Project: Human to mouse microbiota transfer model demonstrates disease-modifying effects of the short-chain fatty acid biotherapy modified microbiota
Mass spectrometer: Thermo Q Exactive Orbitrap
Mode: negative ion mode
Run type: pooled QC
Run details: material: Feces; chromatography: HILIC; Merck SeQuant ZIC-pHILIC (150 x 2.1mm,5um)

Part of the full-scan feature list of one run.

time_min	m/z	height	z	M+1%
2.57	107.0361	1.7e5	-	-
2.57	132.0565	1.2e5	-	-
2.57	121.0516	6.4e4	-	-
2.57	133.0515	5.5e4	-	-
2.57	122.0359	5.4e4	-	-
2.58	160.0401	5.2e4	-	-
2.94	535.2890	3.0e5	-	-
2.94	537.2867	1.4e5	-	-
2.94	261.1370	1.2e5	-	-
2.94	99.0198	5.3e4	-	-
2.95	490.3052	2.3e5	-	-
2.95	118.0407	7.2e4	-	-
2.95	138.0556	6.4e4	-	-
2.97	1033.7438	1.5e5	-	-
2.97	136.8624	7.6e4	-	-
3.00	85.5014	2.4e5	-	-
3.00	85.8371	2.1e5	-	-
3.00	134.8649	2.1e5	-	-
3.00	132.8675	2.0e5	-	-
3.00	1008.7313	1.9e5	-	-
3.00	87.7288	1.7e5	-	-
3.01	1039.7902	3.2e5	-	-
3.01	92.9512	2.9e5	-	-
3.03	819.5172	3.5e5	1	64
3.03	1035.7606	2.8e5	-	-
3.03	89.8367	2.7e5	-	-
3.03	802.5591	2.5e5	-	-
3.03	239.1395	2.3e5	-	-
3.03	88.3929	2.3e5	-	-
3.03	93.0630	2.0e5	-	-
3.03	95.9536	1.9e5	-	-
3.03	88.5043	1.5e5	-	-
3.04	390.7447	3.3e5	-	-
3.04	763.5308	3.1e5	-	-
3.04	884.5365	3.1e5	-	-
3.04	92.8387	2.2e5	-	-
3.06	89.8367	3.6e5	-	-
3.06	791.4841	3.5e5	-	-
3.06	1037.7746	3.5e5	1	68
3.06	734.5042	3.4e5	-	-
